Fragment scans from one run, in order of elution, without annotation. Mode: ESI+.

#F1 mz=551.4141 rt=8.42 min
549.4289:470; 548.9274:929; 548.4285:999; 543.3947:227; 542.8909:481; 542.3864:708; 541.4183:160; 540.9130:470; 540.4153:823; 539.9136:736; 301.2220:112; 298.7426:120; 289.2383:118; 272.1980:272; 269.7157:140; 243.1789:188; 233.1729:213; 231.1935:227; 214.1561:210; 185.1348:129; 173.1541:330; 115.1119:428

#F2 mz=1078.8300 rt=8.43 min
1078.8213:999; 1075.7909:67; 1063.8043:70; 962.7629:64; 926.4745:93; 919.1003:61; 910.4235:64; 825.5807:64; 523.2833:61; 335.1556:64; 231.1980:61; 174.1546:67; 159.1367:61; 117.0929:67

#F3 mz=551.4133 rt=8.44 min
549.4280:502; 548.9280:964; 548.4276:999; 543.8961:127; 542.8908:574; 542.3904:601; 540.9172:445; 540.4133:805; 539.9127:662; 327.7611:114; 301.2167:125; 298.7420:137; 272.1952:142; 269.7195:160; 243.1759:125; 233.1761:137; 231.1953:348; 214.1529:244; 175.1309:125; 173.1533:731; 117.0901:160; 115.1116:362

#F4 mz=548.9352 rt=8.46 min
548.9275:978; 543.3945:77; 542.8964:365; 542.3910:316; 541.4203:122; 540.9176:390; 540.4151:727; 539.9137:999; 429.2767:87; 347.2787:95; 298.7407:89; 272.1979:136; 269.7187:205; 243.1739:96; 241.1995:112; 233.1766:114; 231.1936:274; 214.1552:88; 175.1331:151; 173.1528:441; 117.0906:108; 115.1115:269

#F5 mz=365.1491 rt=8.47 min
362.3579:922; 320.2741:768; 304.0124:999; 192.9437:845; 192.1382:960

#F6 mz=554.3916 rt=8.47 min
552.4086:210; 551.9084:534; 551.6331:70; 551.4051:999; 550.9039:877; 546.3702:64; 543.8975:101; 543.3933:257; 542.8892:242; 542.3943:184; 430.2914:71; 372.2576:64; 301.2175:133; 272.6987:101; 272.1975:77; 243.1766:83; 231.1977:107; 215.1602:85; 214.1521:118; 174.1559:105; 173.1537:306; 115.1128:116

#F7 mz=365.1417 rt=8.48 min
363.2930:555; 345.2502:740; 251.2009:962; 192.9464:703; 173.1510:703; 107.9669:740; 105.0330:999

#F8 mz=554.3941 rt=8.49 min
554.3870:271; 552.4092:165; 551.9073:604; 551.6169:48; 551.4037:999; 550.9017:647; 543.8942:113; 543.3945:128; 542.8888:324; 542.3866:206; 339.7496:52; 330.7416:63; 274.1999:50; 273.2065:50; 272.2052:83; 243.1746:202; 214.1552:172; 185.1347:96; 174.1506:65; 173.1526:150; 117.0932:76; 115.1125:80

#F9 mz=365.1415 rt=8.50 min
365.1364:999; 363.2705:41; 319.2822:43; 287.9027:31; 255.2823:44; 243.0937:41; 133.0833:41

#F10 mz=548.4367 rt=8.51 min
543.4025:95; 542.8883:208; 542.3904:532; 540.9192:341; 540.4136:853; 539.9118:999; 327.7581:181; 301.2162:100; 299.7441:73; 299.2445:96; 298.7430:191; 243.1789:106; 241.2014:75; 233.1716:91; 231.1951:233; 214.1579:80; 176.1365:66; 175.1343:103; 173.1539:336; 157.1216:66; 117.0919:221; 115.1111:158

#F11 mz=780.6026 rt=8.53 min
780.5925:999; 777.5680:82; 777.1287:89; 772.5962:86; 766.4743:79; 764.5161:76; 761.2872:82; 636.4540:72; 585.9709:72; 530.9150:72; 492.2097:72; 429.2765:82; 365.1357:76; 356.7823:79; 265.9862:106; 256.9720:89; 239.0808:69; 233.1805:86; 176.1332:69; 173.1549:230; 157.1291:93; 117.0934:151

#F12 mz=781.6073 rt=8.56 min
779.5919:624; 779.4032:553; 774.5416:392; 772.0673:357; 738.4983:500; 724.1218:375; 626.5173:428; 583.4473:392; 581.0151:410; 483.3099:392; 474.2917:339; 448.3571:339; 357.0680:339; 340.3588:357; 289.2422:339; 231.1904:785; 201.1259:357; 174.1547:339; 173.1539:999; 149.1341:357; 118.0955:660; 115.1114:428

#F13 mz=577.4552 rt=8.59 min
571.4141:419; 569.9351:591; 569.4376:344; 568.9321:999; 534.8662:247; 495.8153:247; 490.8871:247; 481.3968:290; 399.8626:236; 371.2487:258; 349.2628:236; 336.7661:247; 323.2269:247; 313.1941:226; 307.7363:247; 300.2353:269; 298.7408:419; 289.2384:483; 279.0841:247; 269.7214:226; 173.1566:591; 115.1146:226

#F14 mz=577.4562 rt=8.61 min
575.4195:155; 572.4107:116; 571.9219:218; 571.4080:221; 570.4341:131; 569.9366:289; 569.4373:999; 568.9339:787; 417.8021:128; 347.2816:122; 298.7396:197; 291.2194:107; 289.2342:161; 269.7220:152; 241.1953:137; 233.1765:179; 231.1963:137; 214.1515:119; 173.1531:265; 117.0897:122; 116.0774:104; 115.1145:113

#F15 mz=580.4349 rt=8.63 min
580.4267:999; 578.4492:532; 577.9500:689; 577.4483:541; 572.4186:93; 571.9066:173; 571.4094:244; 570.4353:79; 569.9362:361; 569.4344:519; 568.9326:474; 298.7371:85; 289.2325:75; 272.6968:64; 272.1963:110; 269.7177:105; 251.1803:67; 243.1777:107; 174.1530:70; 173.1535:364; 117.0922:132; 115.1118:122

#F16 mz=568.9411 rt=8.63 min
464.3761:254; 446.3169:364; 414.8449:246; 405.3195:330; 394.8214:212; 327.7638:356; 301.7217:246; 299.2295:220; 298.7414:339; 289.2340:254; 281.2469:237; 279.7220:212; 272.7020:237; 270.7933:220; 269.7190:288; 233.1751:618; 232.2017:212; 231.1965:931; 175.1317:279; 173.1528:999; 117.0909:694; 115.1123:533

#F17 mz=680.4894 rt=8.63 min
666.4484:42; 665.4559:148; 664.4569:543; 663.4521:999; 608.3926:69; 607.3881:107; 496.2740:50; 495.2629:263; 489.1484:43; 440.2062:131; 439.2032:383; 401.1435:40; 384.1421:96; 383.1400:417; 365.1320:79; 328.0833:58; 327.0780:237; 307.1109:42; 251.0449:61; 147.1158:51

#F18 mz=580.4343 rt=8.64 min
580.4281:999; 578.4481:308; 577.9498:797; 577.4484:533; 572.4131:68; 571.9130:129; 571.4091:175; 570.4355:57; 569.9385:150; 569.4354:277; 568.9355:356; 298.7399:85; 289.2348:49; 272.1962:85; 269.7197:83; 243.1783:78; 233.1765:59; 231.1945:106; 174.1577:62; 173.1531:316; 117.0904:101; 115.1116:175

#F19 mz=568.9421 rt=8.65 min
405.3220:272; 371.2356:223; 357.2832:250; 356.7919:261; 347.2764:234; 327.7583:402; 299.2402:299; 298.7374:315; 290.2355:206; 289.2400:239; 272.6974:223; 270.2233:255; 269.7195:858; 243.1743:342; 233.1813:429; 231.1935:532; 214.1528:396; 212.1783:239; 175.1330:331; 173.1538:999; 117.0915:234; 115.1140:434

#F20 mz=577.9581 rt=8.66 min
577.9498:999; 572.4133:62; 571.9097:131; 571.4139:201; 570.4401:64; 569.9398:148; 569.4377:460; 568.9336:667; 347.2780:54; 327.7585:114; 301.2207:54; 299.2433:52; 298.7391:88; 289.2364:49; 272.1986:68; 269.7194:139; 233.1726:76; 231.1962:88; 214.1553:89; 173.1538:244; 117.0902:178; 115.1119:119

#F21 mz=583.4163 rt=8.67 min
581.4285:214; 580.9290:668; 580.4266:999; 579.9250:562; 572.9148:61; 572.4161:126; 571.9183:192; 571.4133:154; 272.7006:41; 272.1918:53; 241.1215:44; 214.1556:51; 185.1329:55; 173.1541:73; 117.0940:44; 115.1102:52

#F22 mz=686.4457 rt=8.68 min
686.4395:999; 684.6375:68; 667.4117:55; 666.4641:99; 665.4407:63; 664.4565:88; 591.4698:63; 582.4194:68; 560.3222:55; 540.2316:74; 531.8358:55; 516.7950:57; 375.2779:55; 327.1576:57; 286.1697:68; 277.9228:63; 277.2040:57; 253.1838:60; 233.1606:60; 233.1177:63; 213.1795:60; 128.1078:71

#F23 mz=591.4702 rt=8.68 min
591.4661:999; 589.9080:87; 589.4572:109; 589.4151:121; 588.9084:143; 588.4181:98; 587.9156:132; 583.9435:87; 583.4597:226; 582.9510:117; 579.9225:83; 575.5498:75; 572.4489:83; 521.3881:75; 418.3755:87; 378.9418:79; 353.2571:83; 339.7351:75; 337.0996:83; 241.2034:75; 177.1504:83; 173.1484:72

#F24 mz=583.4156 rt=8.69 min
581.4320:353; 581.3767:75; 580.9278:669; 580.4272:999; 579.9255:697; 572.9125:82; 572.4153:75; 571.9156:289; 571.4128:150; 543.3922:55; 451.2395:63; 372.2519:57; 301.7165:63; 301.2156:53; 272.1967:91; 243.1773:51; 241.1173:76; 231.1955:84; 214.1550:75; 185.1322:49; 173.1546:151; 115.1121:93

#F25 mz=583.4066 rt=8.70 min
583.4083:410; 581.4261:370; 580.9299:419; 580.4280:999; 579.9235:728; 572.9228:72; 572.4108:133; 571.9139:138; 571.4133:201; 469.2475:45; 429.2910:65; 330.2388:46; 291.2199:41; 289.2459:65; 272.1961:101; 269.7247:41; 231.1923:74; 214.1553:51; 173.1546:169; 115.1110:52

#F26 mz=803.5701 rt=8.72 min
803.5638:554; 800.6057:115; 765.3723:111; 764.5158:79; 735.5239:108; 734.5161:158; 733.5029:183; 666.9035:75; 658.4079:75; 544.0925:75; 526.8409:97; 496.2796:93; 495.2633:119; 295.0869:90; 283.2747:75; 235.1316:83; 233.1785:97; 175.1345:101; 146.1553:75; 142.1030:79; 141.1129:999; 112.0888:216

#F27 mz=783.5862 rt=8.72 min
781.5974:635; 781.0973:999; 781.0153:74; 780.7433:74; 780.5999:927; 780.5191:94; 773.0936:52; 772.6042:92; 772.5627:54; 772.0826:66; 751.8101:60; 487.3213:62; 369.2579:78; 330.7369:50; 297.2389:50; 233.1720:98; 231.1940:72; 209.1152:50; 185.1346:52; 173.1537:458; 117.0908:78; 115.1131:191

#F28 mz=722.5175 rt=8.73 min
720.5051:64; 719.6981:85; 719.5259:145; 719.4889:55; 686.4382:175; 685.4354:999; 685.3223:90; 664.4656:64; 663.4585:124; 498.8836:81; 498.3553:81; 467.4061:81; 409.2598:85; 405.3277:85; 347.2704:81; 337.0934:128; 247.9691:85; 241.0707:81; 225.0685:85; 132.1150:90

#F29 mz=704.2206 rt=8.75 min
702.2185:313; 701.4087:181; 700.4988:114; 663.4532:427; 607.3911:999; 552.3320:217; 551.3300:878; 496.2684:149; 495.2673:679; 446.1230:135; 445.1188:146; 371.1021:167; 365.1352:192; 359.0251:146; 356.0777:110; 355.0705:277; 299.0610:238; 285.0049:160; 282.0546:167; 281.0486:124; 225.0446:203; 223.0662:263

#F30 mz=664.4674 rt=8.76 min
664.4617:812; 648.4774:135; 608.3993:404; 607.3929:714; 581.8488:103; 552.3256:160; 551.3206:202; 440.2073:176; 439.2019:559; 385.1376:103; 384.1436:321; 383.1382:761; 364.1920:109; 328.0842:290; 327.0780:999; 307.1139:202; 277.1975:109; 265.1680:103; 251.0486:300; 199.1737:119; 135.0400:114; 120.0914:119

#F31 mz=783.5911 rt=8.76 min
781.5981:543; 781.0955:999; 780.5944:899; 780.0159:74; 775.5585:54; 773.0805:52; 772.5948:52; 772.3472:49; 717.5167:54; 688.4695:49; 529.3447:52; 430.2860:77; 366.1447:58; 291.2165:49; 289.2385:61; 243.1775:75; 233.1742:129; 231.1956:49; 173.1542:239; 118.0954:56; 117.0911:70; 115.1134:77

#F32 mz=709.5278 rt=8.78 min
666.4695:65; 665.4604:45; 664.4598:420; 663.4556:999; 607.4553:43; 607.3869:95; 552.3398:42; 551.3295:89; 496.2702:143; 495.2672:503; 441.2137:55; 440.2096:195; 439.2039:686; 384.1444:192; 383.1392:626; 373.1051:45; 365.1361:77; 328.0789:55; 327.0818:517; 307.1052:140; 252.0484:54; 251.0494:40

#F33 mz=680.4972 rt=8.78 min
666.4670:104; 665.4664:102; 664.4559:599; 663.4537:999; 608.3949:52; 607.3933:148; 496.2701:121; 495.2642:214; 441.2126:57; 440.2065:110; 439.2043:462; 384.1429:160; 383.1420:689; 365.1363:41; 328.0782:136; 327.0773:338; 307.1078:43; 251.0482:111; 147.1193:42

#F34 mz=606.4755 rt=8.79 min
606.4684:999; 601.4294:73; 600.4260:252; 599.4579:116; 598.9671:101; 598.4532:338; 597.9544:494; 540.4063:61; 519.8001:66; 507.3515:63; 357.2815:61; 327.7525:63; 299.2472:66; 298.7426:63; 269.7167:61; 231.1980:106; 173.1523:192; 139.1132:61; 135.1161:58; 115.1132:78; 101.0973:68; 99.0785:61

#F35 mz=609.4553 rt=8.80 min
609.4469:999; 607.4742:462; 607.4165:61; 606.9711:470; 606.4649:827; 601.9448:78; 601.4213:71; 600.9283:142; 600.4276:138; 599.9537:71; 599.4647:60; 598.9602:67; 598.4585:259; 597.9544:283; 529.4122:80; 347.2886:60; 269.7170:130; 231.1972:58; 214.1572:76; 173.1541:132; 115.1111:119; 115.0771:65

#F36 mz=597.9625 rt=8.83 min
597.9553:999; 581.3956:214; 429.2863:160; 405.3178:156; 385.7979:164; 328.2608:173; 327.7603:341; 309.2379:160; 301.2152:259; 299.2421:255; 272.1875:259; 269.7195:321; 243.1741:185; 241.1996:173; 241.1171:164; 233.1757:284; 231.1953:407; 214.1544:214; 175.1333:156; 173.1537:522; 117.0908:304; 115.1116:279

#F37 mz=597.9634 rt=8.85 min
597.9549:999; 543.3853:111; 405.3163:107; 330.2408:94; 328.2622:86; 327.7612:166; 309.2202:79; 299.2437:107; 298.7407:123; 289.2384:84; 270.2195:103; 269.7179:140; 243.1762:165; 233.1763:152; 232.1963:82; 231.1946:263; 214.1582:97; 175.1345:87; 174.1568:118; 173.1537:544; 117.0902:95; 115.1120:236

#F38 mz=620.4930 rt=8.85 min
618.4583:480; 618.4116:354; 617.4479:999; 617.4167:468; 616.9380:809; 616.2430:266; 612.4693:569; 600.4389:316; 598.4821:291; 597.4368:303; 593.4006:303; 485.3524:266; 458.8745:278; 447.8673:316; 395.9957:291; 367.2373:291; 330.2452:303; 312.7614:278; 293.2284:354; 270.2212:278; 173.1531:506; 115.1137:266

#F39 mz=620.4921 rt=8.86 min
620.4829:999; 618.9099:45; 618.4290:110; 618.3104:42; 617.9366:106; 617.4333:233; 616.9270:83; 613.4718:87; 612.4737:95; 611.9611:93; 610.4720:44; 425.2802:45; 370.8195:49; 367.2676:42; 307.2376:40; 297.2798:45; 295.2369:40; 202.1588:42; 173.1537:176; 121.1044:40; 117.0920:57; 115.1121:127

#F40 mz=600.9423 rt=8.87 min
600.9380:521; 598.9604:549; 598.4517:999; 597.9570:603; 369.2612:131; 330.2349:232; 327.7629:120; 301.2164:205; 299.2443:120; 298.7415:265; 289.2359:134; 272.1969:177; 270.2194:131; 269.7214:169; 243.1745:254; 233.1749:382; 231.1959:295; 175.1335:153; 174.1585:145; 173.1543:811; 117.0914:235; 115.1109:205

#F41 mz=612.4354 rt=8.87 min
612.4266:262; 610.4485:213; 609.9497:581; 609.4471:999; 608.9448:874; 601.4371:69; 600.9321:200; 600.4363:90; 272.1970:60; 243.1754:60; 231.1958:47; 214.1573:56; 173.1532:84; 115.1104:53

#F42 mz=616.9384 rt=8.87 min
616.9314:999; 613.9226:611; 613.4300:746; 612.4792:358; 611.9752:551; 609.4587:358; 608.9160:522; 608.4326:983; 601.5255:298; 547.3246:313; 502.3529:343; 457.8017:298; 378.2066:298; 371.1948:417; 365.1493:313; 309.7028:313; 295.2232:328; 243.9405:373; 231.2021:447; 226.9513:343; 223.0833:328; 173.1353:298

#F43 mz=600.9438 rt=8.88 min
600.9377:342; 598.9584:373; 598.4544:791; 597.9542:817; 538.4307:133; 330.2369:136; 328.2659:160; 301.2169:402; 298.7368:320; 289.2401:184; 272.1982:271; 269.7185:289; 243.1741:228; 233.1757:218; 231.1959:500; 214.1573:192; 185.1354:175; 175.1335:255; 174.1578:177; 173.1533:999; 117.0915:179; 115.1126:255

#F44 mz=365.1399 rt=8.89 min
365.1359:999; 295.9070:24; 243.0930:18; 200.0247:26; 177.1133:28; 158.9679:63

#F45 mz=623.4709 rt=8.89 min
621.4860:280; 620.9868:999; 620.4825:802; 620.0194:92; 618.1347:105; 612.9736:92; 612.4639:100; 611.9745:134; 601.4965:109; 598.4578:117; 382.3474:113; 374.1195:88; 366.1447:88; 357.3080:88; 351.0447:92; 291.2096:88; 235.1376:88; 214.1533:121; 201.1623:100; 173.1535:96; 141.1102:92; 115.1156:88

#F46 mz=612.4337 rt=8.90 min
612.4311:331; 610.4527:220; 609.9470:645; 609.4475:999; 609.3624:44; 608.9449:941; 601.9393:50; 601.4348:101; 600.9350:112; 600.4374:72; 503.3585:40; 369.2643:48; 330.2384:41; 272.1977:49; 243.1747:85; 231.1909:43; 214.1575:56; 185.1355:62; 173.1526:72; 117.0933:48; 115.1111:104

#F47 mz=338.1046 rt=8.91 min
338.1074:999; 282.2784:305; 234.1845:264; 192.9935:319; 137.1297:305

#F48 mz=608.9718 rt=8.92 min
607.4695:373; 606.9707:724; 606.4685:999; 600.9359:53; 600.4324:87; 598.9584:70; 598.4568:178; 597.9528:309; 330.2401:40; 270.2180:43; 231.1937:77; 173.1534:194; 117.0906:57; 115.1124:96

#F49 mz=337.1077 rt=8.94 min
337.1050:999; 217.1546:68

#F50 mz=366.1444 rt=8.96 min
352.3910:666; 341.7281:833; 283.8506:666; 267.1580:733; 243.0893:999; 169.1949:633; 168.9829:633; 163.0707:733; 127.1108:633; 105.0698:766; 95.0846:633

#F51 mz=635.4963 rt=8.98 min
635.4908:999; 633.4567:121; 632.9435:95; 627.9792:112; 627.4937:173; 626.9792:246; 414.0161:104; 336.3216:95; 327.7791:91; 298.9247:95; 292.7252:95; 291.2101:91; 290.2169:99; 241.0988:91; 233.1810:160; 203.1669:99; 200.2473:108; 173.1532:264; 151.1195:99; 141.1068:112; 117.0909:151; 115.1158:99

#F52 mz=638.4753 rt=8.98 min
638.4683:731; 636.4894:567; 635.9921:719; 635.4858:999; 629.9662:111; 627.9835:123; 627.4750:114; 626.9724:191; 603.5081:74; 365.1322:96; 330.2350:74; 299.2376:71; 298.7404:123; 290.7285:71; 289.2330:120; 269.7168:80; 241.1945:92; 233.1768:96; 214.1449:80; 208.8970:86; 173.1534:102; 115.1094:71

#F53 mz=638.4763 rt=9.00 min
638.4721:872; 636.5645:55; 636.4900:480; 635.9905:999; 635.5717:77; 635.4895:868; 635.0055:66; 629.4556:118; 627.9698:107; 627.4774:355; 626.9731:403; 414.8293:70; 388.2797:72; 357.2984:55; 289.2369:79; 272.1891:68; 243.1714:55; 231.2004:74; 175.1267:88; 173.1525:105; 117.0910:116; 115.1125:81

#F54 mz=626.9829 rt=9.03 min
626.9785:999; 624.7985:90; 624.5284:78; 501.8816:109; 385.8021:99; 357.2930:109; 356.7850:140; 347.2761:123; 328.2580:95; 298.7426:123; 289.2397:180; 272.1911:111; 270.2230:95; 269.7202:204; 234.1797:80; 233.1739:114; 231.1939:180; 173.1541:514; 159.1387:83; 117.0910:125; 116.1146:90; 115.1112:315

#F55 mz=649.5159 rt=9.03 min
649.5101:999; 647.9312:84; 647.4781:193; 646.5435:160; 646.4453:197; 645.9701:265; 641.4951:104; 641.3642:84; 614.4290:84; 550.9036:96; 543.5739:88; 445.2404:92; 398.2149:84; 370.1391:92; 337.1079:217; 287.1980:84; 253.2569:80; 200.1403:88; 173.1525:160; 159.0816:92; 135.0402:100; 111.0817:96

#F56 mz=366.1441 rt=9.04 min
366.1387:999; 323.2702:114; 321.1717:126; 243.0963:120; 194.9624:114; 157.0146:138; 96.9236:138

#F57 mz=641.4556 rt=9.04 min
641.4499:260; 639.4740:254; 638.9703:619; 638.4700:921; 637.9691:999; 630.4548:41; 629.9498:60; 629.4559:71; 301.2164:48; 214.1533:48; 173.1545:67

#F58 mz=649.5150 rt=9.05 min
649.5074:999; 647.9545:79; 647.4573:121; 647.3596:51; 646.9541:152; 646.9443:107; 646.4576:295; 645.9532:202; 641.4930:87; 640.9978:103; 637.1718:53; 628.4745:53; 487.4227:55; 457.8790:57; 337.1005:129; 233.1180:49; 231.1952:79; 189.1025:51; 175.1426:61; 174.1547:71; 173.1545:115; 115.1130:129

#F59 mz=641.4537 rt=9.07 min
641.4495:242; 639.4726:188; 638.9714:639; 638.4712:999; 637.9686:881; 630.4538:53; 629.9594:67; 629.4504:81; 243.1759:49; 231.1958:52; 214.1548:42; 173.1532:80

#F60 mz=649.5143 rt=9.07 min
649.5050:999; 647.9231:94; 647.5061:83; 647.4411:131; 646.9645:100; 646.4488:225; 645.9604:273; 640.9957:154; 635.6372:71; 623.8430:71; 617.2857:68; 516.8861:65; 503.3257:71; 337.1064:182; 327.2430:77; 326.8834:68; 273.1841:71; 267.2297:74; 233.1790:65; 174.1571:68; 173.1544:91; 115.1122:142

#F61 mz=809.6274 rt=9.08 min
809.6155:999; 807.6092:163; 801.5925:168; 742.4369:109; 699.4897:109; 556.5269:124; 528.7005:119; 371.2683:124; 319.2293:129; 255.9311:124; 241.2068:138; 233.1679:188; 231.1944:109; 214.1274:138; 176.1412:114; 175.1318:119; 174.1547:114; 173.1543:262; 122.1022:109; 117.0915:267; 115.1079:198; 99.0985:124

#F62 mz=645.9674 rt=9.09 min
643.4747:902; 642.4975:755; 642.4460:999; 641.9473:560; 640.7796:731; 633.9684:585; 508.4452:560; 497.3503:683; 438.2893:560; 367.1383:585; 337.1055:731; 310.2806:658; 296.1841:585; 281.2497:804; 251.1885:609; 221.1959:536; 214.9950:560; 209.0864:536; 191.1117:585; 173.1516:585; 115.1156:634; 96.9294:609

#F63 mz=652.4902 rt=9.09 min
652.4810:411; 650.5143:285; 650.0079:890; 649.9291:236; 649.5015:999; 648.9375:172; 648.4268:88; 641.9830:81; 641.0010:144; 629.4548:77; 450.3374:77; 413.3847:74; 403.2530:77; 399.8229:74; 338.1078:123; 337.1004:186; 241.2035:74; 173.1572:91; 153.0956:74; 117.0959:81; 101.0974:74; 99.0786:77

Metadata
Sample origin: Homo sapiens
Mass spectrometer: maXis
Study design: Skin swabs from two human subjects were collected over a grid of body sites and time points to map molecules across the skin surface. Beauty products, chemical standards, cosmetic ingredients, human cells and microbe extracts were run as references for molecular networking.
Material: skin swab
Dataset: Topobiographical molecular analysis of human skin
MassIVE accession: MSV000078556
